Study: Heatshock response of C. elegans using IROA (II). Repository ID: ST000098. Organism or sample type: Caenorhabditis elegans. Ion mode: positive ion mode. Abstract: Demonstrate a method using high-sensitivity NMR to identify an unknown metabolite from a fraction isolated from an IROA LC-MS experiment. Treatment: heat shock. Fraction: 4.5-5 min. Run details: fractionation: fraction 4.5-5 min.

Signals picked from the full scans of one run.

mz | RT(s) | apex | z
165.0547 | 219 | 1.1e6 | -
173.0815 | 219 | 4.4e5 | -
190.1080 | 219 | 3.5e6 | -
136.0758 | 219 | 1.1e6 | -
144.1026 | 219 | 8.4e5 | -
189.1047 | 219 | 8.1e5 | -
174.0849 | 219 | 8.0e5 | -
88.1121 | 219 | 5.5e5 | -
204.0632 | 219 | 4.1e5 | -
99.5312 | 219 | 1.4e6 | -
123.0553 | 220 | 4.8e5 | -
173.1398 | 220 | 3.2e6 | -
180.1632 | 220 | 2.8e6 | -
174.1431 | 220 | 1.2e6 | -
178.1565 | 220 | 7.1e5 | -
271.9165 | 220 | 4.6e5 | -
130.9666 | 220 | 4.5e5 | -
143.0816 | 220 | 1.6e6 | -
179.1599 | 220 | 1.5e6 | -
147.0950 | 220 | 1.5e6 | -
145.0883 | 220 | 1.2e6 | -
149.1017 | 220 | 9.2e5 | -
144.0849 | 220 | 7.1e5 | -
91.0276 | 220 | 5.9e5 | -
148.0984 | 220 | 5.7e5 | -
146.0916 | 220 | 5.5e5 | -
172.1193 | 220 | 4.9e5 | -
81.5206 | 221 | 2.0e6 | -
125.0710 | 221 | 4.7e5 | -
163.1230 | 221 | 5.2e6 | 1
188.0875 | 221 | 5.2e5 | -
80.0495 | 221 | 5.0e5 | -
82.5372 | 221 | 4.9e5 | -
126.9896 | 222 | 5.4e5 | -
182.0674 | 222 | 4.9e5 | -
199.9878 | 222 | 9.3e5 | -
172.9771 | 222 | 5.5e5 | -
185.1649 | 222 | 1.5e6 | 1
235.1190 | 222 | 5.4e5 | 1
125.1074 | 222 | 4.6e5 | -
307.0832 | 223 | 3.3e6 | 2
310.0869 | 223 | 1.5e6 | -
124.0870 | 223 | 1.1e6 | -
311.5984 | 223 | 1.0e6 | -
309.0902 | 223 | 9.6e5 | -
308.5886 | 223 | 9.5e5 | -
308.0872 | 223 | 9.4e5 | -
312.1003 | 223 | 9.2e5 | 2
311.0968 | 223 | 9.1e5 | -
309.5920 | 223 | 9.0e5 | 2
255.9442 | 223 | 8.6e5 | -
310.5953 | 223 | 7.3e5 | -
613.1599 | 223 | 5.2e5 | 1
385.1289 | 223 | 5.0e5 | -
242.1580 | 223 | 3.6e6 | 1
253.1949 | 223 | 3.4e6 | -
252.1916 | 223 | 2.9e6 | -
188.0544 | 223 | 2.6e6 | -
194.0746 | 223 | 2.2e6 | 1
251.1882 | 223 | 1.7e6 | -
193.0714 | 223 | 8.3e5 | -
189.0576 | 223 | 7.7e5 | -
250.1849 | 223 | 7.2e5 | -
248.1782 | 223 | 5.2e5 | -
171.0892 | 223 | 4.8e6 | -
167.0757 | 223 | 4.0e6 | 1
209.1034 | 223 | 1.1e6 | -
170.0858 | 223 | 9.9e5 | -
131.0816 | 223 | 7.7e5 | -
173.0988 | 223 | 5.3e5 | -
294.1197 | 224 | 4.9e6 | -
306.1600 | 224 | 4.6e6 | -
305.1566 | 224 | 3.6e6 | -
295.1232 | 224 | 3.3e6 | 1
81.5206 | 224 | 2.3e6 | -
171.1239 | 224 | 1.7e6 | 1
170.1176 | 224 | 2.4e6 | -
316.1012 | 224 | 1.3e6 | -
304.1533 | 224 | 1.2e6 | -
362.0860 | 224 | 8.7e5 | -
328.1419 | 224 | 6.9e5 | -
372.1197 | 224 | 6.9e5 | -
317.1050 | 224 | 6.3e5 | 1
139.0503 | 224 | 6.1e5 | -
327.1386 | 224 | 5.3e5 | -
371.1163 | 224 | 4.5e5 | -
314.0917 | 224 | 2.2e6 | -
315.0954 | 224 | 1.8e6 | -
98.5121 | 224 | 1.7e6 | -
325.1289 | 224 | 1.6e6 | 1
324.1254 | 224 | 1.4e6 | -
268.1514 | 224 | 8.2e5 | -
323.1219 | 224 | 6.5e5 | -
336.0736 | 224 | 4.9e5 | -
363.0896 | 224 | 4.4e5 | 1
189.1567 | 225 | 1.9e6 | 1
267.1452 | 225 | 1.0e6 | -
269.1578 | 225 | 5.2e5 | -
337.0773 | 225 | 4.7e5 | 1
157.0817 | 225 | 1.9e6 | -
151.0615 | 225 | 1.7e6 | -
112.0506 | 225 | 1.1e6 | -
116.0640 | 225 | 7.1e5 | -
356.1469 | 225 | 7.0e5 | -
156.0784 | 225 | 6.8e5 | -
258.1085 | 225 | 6.1e5 | -
357.1508 | 225 | 5.3e5 | -
152.0649 | 225 | 5.1e5 | -
179.0637 | 225 | 4.6e5 | -
158.1504 | 225 | 4.6e5 | -
280.0904 | 225 | 4.4e5 | -
368.1873 | 225 | 4.3e5 | -
278.1375 | 225 | 1.8e6 | 1
269.1072 | 225 | 1.2e6 | 1
277.1342 | 225 | 1.1e6 | -
231.1453 | 225 | 6.6e5 | -
228.1708 | 225 | 5.8e5 | -
276.1309 | 225 | 4.8e5 | -
268.1041 | 226 | 2.3e6 | -
124.0758 | 226 | 1.2e6 | -
145.0972 | 226 | 9.3e5 | -
149.1107 | 226 | 7.6e5 | -
158.1509 | 226 | 6.6e5 | -
147.1040 | 226 | 5.8e5 | -
123.0917 | 226 | 5.4e5 | -
235.1942 | 226 | 4.4e5 | -
146.1006 | 226 | 4.4e5 | -
174.1489 | 226 | 2.8e6 | 1
156.1384 | 226 | 2.4e6 | 1
157.1446 | 226 | 1.4e6 | -
102.1278 | 226 | 2.8e6 | 1
236.1758 | 226 | 1.2e6 | -
249.2194 | 226 | 9.3e5 | -
237.1791 | 226 | 7.5e5 | -
248.2160 | 226 | 6.9e5 | -
116.1434 | 227 | 1.6e6 | -
108.0808 | 227 | 7.0e5 | -
315.0758 | 227 | 5.5e5 | -
316.1145 | 227 | 4.9e5 | -
306.0808 | 227 | 4.7e5 | -
167.1180 | 227 | 4.5e5 | -
316.0799 | 227 | 4.3e5 | -
326.1128 | 227 | 4.1e5 | -
294.1325 | 227 | 4.2e6 | 1
157.0736 | 227 | 2.9e6 | 1
293.1291 | 227 | 2.7e6 | -
152.0568 | 227 | 2.5e6 | -
292.1257 | 227 | 1.0e6 | -
156.0701 | 227 | 8.7e5 | 1
153.0601 | 227 | 7.2e5 | -
153.0631 | 227 | 5.5e5 | -
171.1317 | 227 | 4.7e5 | -
284.0989 | 227 | 3.9e6 | -
285.1024 | 227 | 2.2e6 | 1
545.1962 | 227 | 4.8e5 | -
577.2120 | 227 | 4.3e5 | -
277.1149 | 228 | 4.6e6 | -
292.0735 | 228 | 4.4e6 | 1
300.1002 | 228 | 4.1e6 | -
81.5206 | 228 | 2.7e6 | -
276.1116 | 228 | 2.1e6 | -
547.2033 | 228 | 1.8e6 | -
569.1851 | 228 | 1.6e6 | -
299.0968 | 228 | 1.6e6 | -
548.2075 | 228 | 1.4e6 | 1
275.1081 | 228 | 1.3e6 | -
570.1892 | 228 | 1.1e6 | 1
546.1998 | 228 | 9.9e5 | -
568.1818 | 228 | 9.5e5 | -
538.1732 | 228 | 9.4e5 | -
274.1048 | 228 | 9.0e5 | -
314.1458 | 228 | 8.8e5 | -
560.1553 | 228 | 8.6e5 | -
372.1419 | 228 | 8.3e5 | -
143.0597 | 228 | 8.1e5 | -
324.1795 | 228 | 8.0e5 | -
172.1444 | 228 | 7.8e5 | -
556.2337 | 228 | 7.3e5 | -
298.0935 | 228 | 7.3e5 | -
537.1693 | 228 | 7.3e5 | -
353.0405 | 228 | 6.6e5 | -
578.2154 | 228 | 6.4e5 | -
557.2372 | 228 | 6.4e5 | -
198.1602 | 228 | 6.3e5 | -
199.1247 | 228 | 6.2e5 | -
201.1225 | 228 | 6.2e5 | -
449.3418 | 228 | 6.2e5 | -
559.1513 | 228 | 6.2e5 | -
179.1680 | 228 | 6.0e5 | -
539.1772 | 228 | 5.8e5 | 1
373.1453 | 228 | 5.5e5 | -
555.2299 | 228 | 5.3e5 | -
561.1593 | 228 | 5.3e5 | 1
315.1494 | 228 | 5.2e5 | 1
363.0742 | 228 | 5.2e5 | -
579.2192 | 228 | 5.0e5 | -
323.1763 | 228 | 4.8e5 | -
199.1635 | 228 | 4.7e5 | -
297.0900 | 228 | 4.6e5 | -
354.0441 | 228 | 4.4e5 | -
384.1819 | 228 | 4.2e5 | -
173.1478 | 228 | 4.2e5 | -
178.1460 | 228 | 4.1e5 | -
157.0973 | 228 | 2.1e6 | -
174.1238 | 228 | 1.6e6 | -
196.1057 | 228 | 1.3e6 | -
179.1405 | 228 | 1.1e6 | -
162.1140 | 228 | 1.1e6 | -
176.1306 | 228 | 9.9e5 | -
158.1006 | 228 | 8.9e5 | -
198.1125 | 228 | 8.2e5 | -
177.1426 | 228 | 7.8e5 | -
175.1271 | 228 | 7.7e5 | -
448.3383 | 228 | 6.7e5 | -
197.1091 | 228 | 6.4e5 | -
179.1493 | 228 | 5.9e5 | -
181.1473 | 228 | 5.7e5 | -
205.1836 | 228 | 5.5e5 | -
161.1106 | 228 | 4.1e5 | -
182.1594 | 228 | 4.1e5 | -
178.1372 | 228 | 4.1e5 | -
199.1805 | 228 | 7.1e5 | -
237.0870 | 228 | 4.9e5 | -
81.5206 | 229 | 2.6e6 | -
210.1126 | 229 | 8.7e5 | -
152.1071 | 229 | 7.6e5 | -
230.2226 | 229 | 6.5e5 | -
164.1297 | 229 | 5.4e6 | -
163.1263 | 229 | 2.7e6 | -
161.1196 | 229 | 2.0e6 | -
162.1229 | 229 | 1.4e6 | -
181.0948 | 229 | 1.2e6 | -
100.0757 | 229 | 1.1e6 | -
272.2258 | 229 | 1.0e6 | -
117.1023 | 229 | 1.0e6 | -
204.1708 | 229 | 9.5e5 | -
105.0926 | 229 | 7.6e5 | -
147.0310 | 229 | 7.2e5 | -
122.1191 | 229 | 6.3e5 | -
211.1942 | 229 | 6.0e5 | -
265.2024 | 229 | 5.7e5 | -
210.1908 | 229 | 4.1e5 | -
203.0817 | 230 | 1.3e6 | -
380.0741 | 230 | 1.1e6 | -
223.0989 | 230 | 7.7e5 | -
230.1223 | 230 | 7.7e5 | -
392.1144 | 230 | 6.9e5 | -
393.1177 | 230 | 6.9e5 | -
204.0852 | 230 | 6.2e5 | -
391.1110 | 230 | 4.6e5 | -
221.0921 | 230 | 4.4e6 | -
232.1289 | 230 | 3.7e6 | -
222.0954 | 230 | 2.6e6 | -
231.1256 | 230 | 2.4e6 | -
214.1185 | 230 | 1.0e6 | -
381.0775 | 230 | 7.4e5 | 1
213.1154 | 230 | 6.0e5 | -
327.1220 | 230 | 5.4e5 | -
361.0732 | 230 | 4.2e5 | -
194.1789 | 230 | 5.2e6 | -
188.1587 | 230 | 3.4e6 | 1
193.1755 | 230 | 2.2e6 | -
186.0808 | 230 | 1.8e6 | -
167.0911 | 230 | 1.8e6 | 1
192.1722 | 230 | 1.0e6 | -
204.0493 | 230 | 5.0e5 | -
210.0694 | 230 | 4.4e5 | -
225.1621 | 231 | 4.2e6 | -
224.1588 | 231 | 2.1e6 | -
161.0710 | 231 | 1.8e6 | 1
223.1555 | 231 | 9.2e5 | -
198.0623 | 231 | 7.5e5 | 1
313.0663 | 231 | 6.3e5 | -
222.1523 | 231 | 6.1e5 | -
307.0461 | 231 | 5.5e5 | -
162.0743 | 231 | 5.4e5 | -
81.5206 | 231 | 2.8e6 | -
204.0824 | 231 | 4.3e5 | -
202.0700 | 231 | 4.2e6 | -
209.0934 | 231 | 4.0e6 | -
203.0732 | 231 | 1.5e6 | 1
160.1081 | 231 | 8.4e5 | -
207.0868 | 231 | 5.3e5 | -
165.1250 | 231 | 4.3e5 | -
83.0605 | 232 | 4.2e6 | 1
185.1049 | 232 | 3.5e6 | -
208.0901 | 232 | 1.9e6 | -
168.0162 | 232 | 1.1e6 | -
232.1692 | 232 | 6.5e5 | -
97.9914 | 232 | 6.2e5 | -
184.1014 | 232 | 5.8e5 | -
225.1458 | 232 | 5.8e5 | -
168.1231 | 232 | 5.6e6 | 1
145.0353 | 232 | 1.0e6 | -
311.1271 | 232 | 8.6e5 | -
89.0597 | 232 | 8.2e5 | -
133.0860 | 232 | 5.6e5 | -
312.1305 | 232 | 4.5e5 | 1
208.0394 | 233 | 1.4e6 | -
154.9903 | 233 | 1.4e6 | -
130.0863 | 233 | 5.1e5 | -
220.9346 | 233 | 1.1e6 | -
144.0656 | 233 | 4.9e5 | -
203.1367 | 233 | 4.2e6 | 1
262.1649 | 233 | 4.0e6 | -
195.1072 | 233 | 3.0e6 | 1
274.2051 | 233 | 2.8e6 | -
273.2017 | 233 | 2.5e6 | -
200.1237 | 233 | 2.1e6 | -
272.1984 | 233 | 1.0e6 | -
209.1591 | 233 | 6.1e5 | -
263.1683 | 234 | 2.6e6 | 1
72.0809 | 234 | 8.2e5 | -
181.0974 | 234 | 4.8e5 | -
405.1368 | 234 | 8.2e5 | -
406.1401 | 234 | 5.8e5 | 1
387.0953 | 234 | 4.8e5 | -
376.0977 | 234 | 4.4e5 | -
325.0683 | 235 | 1.1e6 | -
336.1051 | 235 | 8.7e5 | -
335.1018 | 235 | 8.0e5 | -
343.0788 | 235 | 6.5e5 | -
171.1166 | 235 | 5.7e5 | -
354.1158 | 235 | 5.7e5 | -
326.0716 | 235 | 5.7e5 | 1
353.1123 | 235 | 5.6e5 | -
142.0864 | 235 | 5.2e5 | -
365.0608 | 235 | 5.2e5 | -
164.0932 | 235 | 5.0e5 | -
178.1227 | 235 | 4.8e5 | -
297.1016 | 235 | 4.8e5 | -
189.1235 | 235 | 4.8e5 | -
344.0822 | 235 | 4.3e5 | 1
326.2403 | 235 | 4.3e5 | 2
325.7387 | 235 | 4.3e5 | -
288.9219 | 235 | 4.1e5 | -
144.1026 | 236 | 5.7e5 | -
132.1020 | 236 | 1.0e6 | -
137.1188 | 236 | 7.9e5 | -
136.0758 | 236 | 5.6e5 | -
295.1401 | 236 | 4.6e5 | -
209.1399 | 237 | 4.8e5 | 1
204.1232 | 237 | 4.2e5 | -
380.0742 | 238 | 1.0e6 | -
381.0776 | 238 | 6.6e5 | 1
392.1144 | 238 | 6.2e5 | -
393.1178 | 238 | 5.9e5 | -
162.1049 | 238 | 2.4e6 | -
156.0848 | 238 | 2.1e6 | 1
142.0628 | 238 | 1.3e6 | 1
182.0814 | 238 | 7.3e5 | -
191.1114 | 238 | 6.5e5 | -
190.1079 | 238 | 5.3e5 | -
110.0201 | 239 | 3.7e6 | -
137.0459 | 239 | 1.6e6 | -
161.1015 | 239 | 7.2e5 | -
101.0599 | 239 | 6.7e5 | -
157.0883 | 239 | 6.0e5 | -
138.0493 | 239 | 4.2e5 | -
157.0795 | 239 | 9.7e5 | -
479.1739 | 239 | 5.2e5 | -
480.1774 | 239 | 4.7e5 | 1
171.0057 | 239 | 4.6e5 | -
179.1488 | 239 | 7.2e5 | -
174.1320 | 239 | 6.7e5 | -
175.1354 | 239 | 4.7e5 | -
196.0284 | 239 | 4.7e5 | -
173.1287 | 240 | 1.6e6 | -
181.1555 | 240 | 1.2e6 | -
180.1521 | 240 | 7.9e5 | -
161.0187 | 240 | 5.3e5 | -
177.1421 | 240 | 4.9e5 | -
405.1371 | 240 | 5.8e5 | -
161.0737 | 240 | 4.6e5 | -
277.2025 | 240 | 4.4e5 | -
253.1296 | 241 | 2.8e6 | -
255.1363 | 241 | 2.1e6 | 1
193.9738 | 241 | 2.1e6 | -
90.9767 | 241 | 1.1e6 | -
254.1329 | 241 | 1.1e6 | -
284.2259 | 241 | 8.2e5 | -
180.9899 | 241 | 4.3e5 | -
406.1404 | 241 | 4.2e5 | 1
130.0864 | 241 | 5.0e5 | -
211.1077 | 241 | 4.8e5 | -
367.1501 | 242 | 1.4e6 | -
368.1535 | 242 | 1.2e6 | 1
139.0180 | 242 | 9.4e5 | -
123.0488 | 242 | 7.3e5 | -
382.2004 | 242 | 6.1e5 | -
384.2071 | 242 | 5.7e5 | -
187.1442 | 242 | 1.5e6 | -
353.1124 | 242 | 1.1e6 | -
383.2037 | 242 | 7.9e5 | -
188.1508 | 242 | 4.3e5 | -
251.1472 | 242 | 4.3e5 | -
479.1875 | 242 | 4.2e5 | -
312.1749 | 242 | 4.1e5 | -
208.1333 | 242 | 4.1e5 | -
169.0908 | 243 | 3.4e6 | -
